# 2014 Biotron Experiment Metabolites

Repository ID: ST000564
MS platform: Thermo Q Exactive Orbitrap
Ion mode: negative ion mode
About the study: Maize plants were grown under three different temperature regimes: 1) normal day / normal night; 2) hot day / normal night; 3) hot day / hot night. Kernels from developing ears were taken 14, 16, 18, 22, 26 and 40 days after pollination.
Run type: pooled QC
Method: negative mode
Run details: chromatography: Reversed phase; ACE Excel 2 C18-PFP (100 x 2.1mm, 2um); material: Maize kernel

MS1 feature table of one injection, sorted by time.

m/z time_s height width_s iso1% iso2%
655.120 70 3.3e4 3 - -
217.016 70 7.7e4 3 - -
342.936 70 7.1e4 9 - -
193.024 70 5.6e4 3 - -
260.956 70 5.5e4 4 - -
502.058 70 4.3e4 4 - -
340.988 70 4.1e4 3 - -
252.963 70 3.6e5 13 - -
457.051 70 1.5e5 16 - -
132.975 70 1.4e5 3 - -
326.964 70 1.0e5 13 - -
587.030 70 6.5e4 15 - -
110.036 70 5.2e4 2 - -
456.065 70 5.0e4 3 - -
195.033 70 4.1e4 3 - -
116.071 71 7.3e4 8 - -
260.965 71 3.4e4 4 - -
216.966 71 3.8e5 19 - -
633.087 71 4.8e4 10 - -
471.065 71 4.5e4 6 - -
189.040 71 4.5e4 9 - -
695.126 71 4.2e4 4 - -
467.002 71 3.7e4 2 - -
176.978 71 1.5e5 19 - -
194.941 71 1.4e5 14 - -
582.024 71 4.4e4 9 - -
790.118 71 4.4e4 5 - -
523.090 72 2.1e5 15 19 -
317.032 72 8.3e4 12 - -
301.017 72 5.4e4 4 - -
142.996 72 4.9e4 2 - -
238.957 72 4.9e4 9 - -
268.942 72 3.7e4 2 - -
348.026 72 3.4e4 4 - -
310.049 72 1.9e5 15 - -
149.009 72 8.5e4 6 - -
481.976 72 5.5e4 14 - -
369.005 72 4.4e4 6 - -
130.015 72 3.7e4 5 - -
588.074 72 4.1e5 16 22 -
111.009 72 9.0e4 4 - -
350.951 72 4.0e4 4 - -
145.014 72 3.3e5 10 - -
427.025 72 1.2e5 13 25 -
302.997 72 4.9e4 6 - -
203.006 72 3.5e4 4 - -
159.010 73 6.6e4 8 - -
112.004 73 6.3e4 73 - -
487.031 73 4.0e4 6 - -
231.032 73 1.2e5 5 - -
103.003 73 1.2e5 14 - -
78.958 73 3.4e4 4 - -
431.140 73 2.0e5 5 19 -
259.007 73 5.2e4 8 - -
133.050 74 3.9e4 4 - -
213.002 74 6.3e4 8 - -
356.969 74 4.7e4 15 - -
448.004 74 7.1e4 14 - -
186.986 74 5.1e4 7 - -
132.975 75 7.0e4 3 - -
300.926 75 6.9e4 9 - -
127.004 75 4.2e4 6 - -
118.998 75 3.0e5 10 - -
610.057 75 5.4e4 9 - -
132.982 75 3.9e4 4 - -
78.958 75 3.8e4 4 - -
187.036 75 3.3e5 14 - -
111.008 75 8.3e4 2 - -
212.954 75 5.1e4 15 - -
133.050 75 4.9e4 2 - -
352.941 76 7.8e4 18 - -
274.956 76 4.7e4 17 - -
279.035 76 4.1e4 6 - -
134.993 76 3.3e4 4 - -
266.973 76 8.4e4 14 - -
394.952 76 3.7e4 10 - -
255.023 76 3.7e4 5 - -
219.014 76 8.4e4 24 - -
267.010 77 4.7e4 8 - -
78.958 77 4.2e4 2 - -
158.015 77 4.0e4 10 - -
373.038 77 1.1e5 6 - -
294.983 77 6.1e4 7 - -
272.992 77 5.3e4 10 - -
238.995 77 4.5e4 10 - -
98.955 77 3.7e4 23 - -
265.020 78 3.0e5 10 - -
284.953 78 1.8e5 17 - -
245.027 78 1.5e5 10 - -
353.010 78 1.4e5 10 - -
332.982 78 1.3e5 15 - -
297.119 78 7.8e4 8 - -
90.027 78 7.4e4 7 - -
139.004 78 4.9e4 45 - -
294.974 78 4.7e4 8 - -
174.017 78 1.6e5 12 - -
351.056 78 1.2e5 7 - -
132.868 78 8.0e4 9 - -
424.977 78 6.8e4 21 - -
208.937 78 5.7e4 25 - -
203.017 78 5.0e4 6 - -
178.994 78 3.3e4 8 - -
287.001 78 2.1e5 8 11 -
304.983 78 1.6e5 15 - -
71.013 78 1.1e5 1 - -
286.969 78 5.1e4 8 - -
134.865 78 4.8e4 9 - -
146.983 78 4.6e4 9 - -
372.970 78 4.1e4 7 - -
343.124 79 1.4e5 9 - -
111.009 79 8.7e4 7 - -
274.950 79 7.0e4 7 - -
135.030 79 4.5e4 2 - -
218.982 79 1.4e5 9 - -
290.971 79 1.4e5 18 - -
287.038 79 7.2e4 6 - -
232.983 79 7.1e4 7 - -
188.949 79 5.8e4 10 - -
196.957 79 4.7e4 7 - -
78.958 79 4.0e4 4 - -
273.002 79 3.7e4 8 - -
499.060 79 1.4e5 6 16 -
371.119 79 8.2e4 13 - -
127.004 79 4.7e4 2 - -
269.088 79 4.5e4 14 - -
123.009 80 7.1e4 77 - -
604.070 80 6.8e4 9 - -
224.999 80 6.6e4 9 - -
521.042 80 5.0e4 5 - -
479.032 80 1.4e5 16 17 -
435.006 80 1.2e5 6 - -
392.019 80 5.1e4 6 - -
158.046 80 4.3e4 6 - -
413.024 81 1.2e5 6 12 -
422.953 81 3.7e4 5 - -
412.998 81 1.4e5 5 - -
391.016 81 4.9e5 6 - -
71.013 81 9.7e4 8 - -
501.014 81 4.9e4 4 - -
421.007 81 3.9e4 4 - -
208.986 81 3.7e4 7 - -
85.004 81 3.5e4 39 - -
345.010 82 1.1e5 6 - -
127.004 82 4.5e4 4 - -
474.968 82 3.6e4 5 - -
145.014 82 3.5e5 12 - -
132.998 82 5.4e4 5 - -
166.996 82 4.9e4 12 - -
217.083 82 1.0e5 6 - -
226.996 82 7.9e4 10 - -
239.065 83 3.5e4 5 - -
123.020 83 3.3e4 37 - -
142.998 83 5.8e4 8 - -
442.017 84 1.4e5 20 11 -
305.011 84 5.1e4 10 - -
358.959 84 3.8e4 16 - -
629.155 84 4.2e4 7 - -
571.128 84 4.2e4 6 - -
135.030 84 3.6e4 9 - -
218.067 84 4.5e4 7 - -
587.145 85 3.1e5 7 22 8
563.146 85 1.5e5 7 23 -
509.128 85 9.4e4 6 - -
111.009 85 7.7e4 6 - -
142.998 85 4.9e4 7 - -
255.096 85 3.8e4 7 - -
473.150 85 1.1e5 7 25 -
655.133 85 7.2e4 7 - -
118.014 85 4.1e4 46 - -
187.108 86 1.6e5 7 11 -
219.051 86 4.9e4 10 - -
215.033 87 9.9e4 17 - -
293.049 87 6.7e4 15 - -
462.080 87 4.0e4 7 - -
128.960 88 7.1e4 30 - -
116.035 88 3.8e4 25 - -
78.959 88 4.1e4 6 - -
295.065 88 3.7e4 12 - -
217.048 89 5.0e4 15 - -
111.020 89 1.4e5 25 - -
148.044 90 4.4e5 10 - -
122.025 90 8.7e4 13 - -
278.001 90 6.5e4 9 - -
345.989 90 3.5e4 8 - -
293.974 90 5.0e4 9 - -
216.031 91 3.3e5 8 10 -
284.018 91 8.4e4 9 - -
301.982 92 3.7e4 9 - -
177.076 92 6.0e4 14 - -
128.975 93 5.4e4 31 - -
186.930 94 6.4e4 35 - -
78.958 94 3.9e4 4 - -
164.947 95 1.3e5 45 - -
150.983 95 3.6e4 31 - -
243.062 95 5.3e4 13 - -
226.966 95 3.8e4 32 - -
150.042 96 1.4e5 6 - -
135.050 96 6.2e4 12 - -
112.982 96 3.4e4 3 - -
150.042 97 1.6e5 6 - -
230.956 97 8.5e4 33 - -
254.917 97 3.6e4 32 - -
248.040 98 1.2e5 13 10 -
201.038 98 1.1e5 11 - -
170.024 98 4.7e4 10 - -
204.051 98 1.2e5 16 - -
243.947 98 3.3e4 28 - -
96.960 99 3.5e5 5 - -
147.030 99 1.2e5 13 - -
226.033 99 4.0e4 18 - -
78.958 99 3.9e4 5 - -
425.091 99 8.7e4 13 - -
311.098 99 7.8e4 14 15 -
261.073 99 5.6e4 16 - -
186.041 99 4.8e4 16 - -
206.972 100 6.2e4 30 - -
427.982 100 3.8e4 13 - -
357.103 100 2.8e5 14 - -
111.009 100 6.1e4 3 - -
390.029 100 1.1e5 19 - -
359.996 100 7.0e4 19 - -
338.066 100 5.8e4 11 - -
102.949 100 4.9e4 35 - -
414.010 100 4.0e4 10 - -
176.960 100 3.8e4 33 - -
418.054 101 1.3e5 19 - -
305.069 101 6.5e4 14 - -
440.036 101 4.9e4 16 - -
170.944 101 3.6e4 7 - -
111.009 101 5.8e4 2 - -
358.107 101 4.5e4 12 - -
127.004 101 4.3e4 39 - -
347.075 101 3.4e4 7 - -
396.045 102 3.0e5 19 14 -
304.061 102 1.6e5 21 - -
458.016 102 5.9e4 13 - -
464.033 102 5.7e4 13 - -
635.141 102 3.5e4 8 - -
404.042 102 3.5e4 10 - -
160.062 102 3.6e5 16 - -
228.049 102 7.3e4 14 - -
326.042 102 4.1e4 11 - -
78.958 102 4.0e4 3 - -
653.139 102 4.0e4 10 - -
426.036 102 3.9e4 12 - -
330.054 103 4.8e4 18 - -
418.028 103 4.0e4 14 - -
78.958 104 3.6e4 5 - -
75.008 104 1.6e5 21 - -
129.976 105 5.8e4 21 - -
198.894 105 3.9e4 12 - -
154.928 105 4.7e4 32 - -
290.935 105 3.7e4 28 - -
181.977 105 3.7e4 31 - -
102.956 106 2.4e5 37 - -
78.957 106 3.5e4 2 - -
96.960 107 3.4e5 7 - -
436.051 107 1.1e5 11 - -
240.928 107 1.0e5 32 - -
308.915 107 5.7e4 29 - -
232.915 107 4.6e4 25 - -
314.932 107 4.1e4 29 - -
188.907 107 3.9e4 22 - -
189.889 107 3.5e4 11 - -
136.910 107 3.3e4 32 - -
248.909 107 4.8e4 26 - -
328.894 107 3.7e4 10 - -
124.984 107 3.4e4 11 - -
482.031 107 1.3e5 11 17 -
304.914 107 7.0e4 33 - -
404.015 107 4.1e4 7 - -
372.901 107 3.7e4 12 - -
348.060 108 5.5e4 11 - -
384.935 108 5.1e4 25 - -
458.032 108 9.5e4 10 19 -
394.891 108 5.0e4 26 - -
476.013 108 5.0e4 12 - -
238.932 108 4.7e4 27 - -
227.017 108 3.6e4 6 - -
170.944 108 3.3e4 8 - -
246.945 108 1.2e5 35 - -
78.959 108 3.5e4 3 - -
347.059 109 2.7e5 13 - -
196.022 109 2.4e5 16 8 -
88.978 109 4.7e4 20 - -
159.030 109 1.8e5 21 - -
264.010 109 5.6e4 12 - -
567.915 109 5.2e4 90 - -
96.960 111 3.2e5 32 - -
129.019 111 1.4e5 25 - -
89.024 112 1.8e5 139 - -
177.040 112 3.0e5 15 8 -
560.065 112 9.2e4 7 23 -
582.047 112 3.8e4 6 - -
538.083 112 1.2e5 7 - -
520.084 113 5.8e4 4 - -
191.013 113 2.4e5 5 - -
388.921 113 3.9e4 5 - -
85.029 114 4.6e4 4 - -
235.008 114 4.9e4 16 - -
190.963 114 4.8e4 5 - -
261.011 114 4.0e4 15 - -
438.946 116 3.8e4 18 - -
325.981 116 3.4e4 16 - -
204.087 117 4.1e4 21 - -
191.077 117 4.1e4 7 - -
87.008 117 4.6e5 1 - -
190.948 117 9.6e4 5 - -
129.039 117 6.5e4 16 - -
324.931 117 6.4e4 12 - -
334.934 117 5.7e4 13 - -
85.029 117 4.8e4 6 - -
342.044 118 7.5e4 9 - -
218.015 118 3.8e4 8 - -
349.979 118 3.7e4 14 - -
505.989 118 7.4e4 77 - -
275.975 118 4.5e4 16 - -
386.949 118 3.6e4 15 - -
78.958 118 3.3e4 3 - -
332.950 118 4.1e4 12 - -
191.013 119 3.0e5 3 - -
190.991 119 1.3e5 4 - -
191.294 119 6.4e4 10 - -
190.744 119 4.3e4 4 - -
296.962 119 3.3e4 11 - -
190.963 119 5.2e4 7 - -
326.946 119 4.2e4 15 - -
288.120 119 3.6e4 5 - -
290.944 120 2.2e5 15 - -
216.019 120 6.1e4 12 - -
517.005 120 5.6e4 12 - -
169.012 120 3.4e4 8 - -
348.977 120 3.2e5 19 - -
324.978 120 2.4e5 17 - -
310.969 120 1.2e5 15 - -
442.975 120 1.2e5 13 - -
300.948 120 9.6e4 16 - -
428.014 120 7.8e4 13 - -
302.971 120 3.9e4 16 - -
272.957 120 3.8e4 5 - -
170.961 120 3.4e4 13 - -
294.993 120 7.5e4 12 - -
289.936 120 6.5e4 16 - -
288.987 120 5.5e4 14 - -
125.024 120 5.4e4 5 - -
368.934 120 4.7e4 15 - -
381.030 120 4.1e4 10 - -
538.987 120 3.4e4 9 - -
254.990 121 1.4e5 14 - -
332.960 121 1.0e5 18 - -
85.029 121 5.1e4 4 - -
641.018 121 4.2e4 7 - -
470.974 121 3.9e4 10 - -
427.010 121 5.0e5 13 - -
448.992 121 1.8e5 14 - -
420.993 121 1.4e5 13 18 -
426.963 121 1.0e5 12 - -
320.934 121 7.5e4 17 - -
448.945 121 6.8e4 12 - -
134.993 121 3.9e4 14 - -
173.009 121 4.1e5 14 - -
252.947 121 2.1e5 17 - -
406.032 121 2.1e5 13 27 -
310.978 121 1.9e5 17 10 -
219.012 121 1.5e5 8 - -
296.954 121 1.1e5 16 - -
130.051 121 7.8e4 16 - -
408.956 121 5.9e4 12 - -
428.985 121 5.6e4 10 - -
366.939 121 3.7e4 9 - -
193.035 121 3.6e4 9 - -
312.926 122 1.7e5 17 - -
414.974 122 9.5e4 16 18 -
619.037 122 8.6e4 12 27 -
318.962 122 8.3e4 14 - -
436.967 122 7.0e4 11 - -
524.988 122 3.9e4 11 - -
430.939 122 3.8e4 11 - -
244.939 122 3.7e4 14 - -
322.898 122 3.5e4 11 - -
342.959 122 2.7e5 17 - -
129.019 122 2.1e5 15 9 -
217.016 122 2.0e5 13 - -
250.975 122 6.9e4 14 - -
85.029 122 4.8e4 5 - -
78.958 122 3.8e4 18 - -
75.008 122 1.4e5 27 - -
270.960 122 1.2e5 19 - -
281.992 122 1.1e5 17 26 -
458.948 122 6.1e4 9 - -
392.966 122 4.4e4 17 - -
234.984 123 3.7e5 15 9 -
304.000 123 8.2e4 15 - -
298.952 123 3.4e4 13 - -
191.013 123 3.0e5 3 - -
248.978 123 2.0e5 18 - -
232.988 123 3.9e4 16 - -
87.008 124 4.9e5 181 4 -
118.993 124 4.4e4 167 - -
90.992 124 8.1e4 8 - -
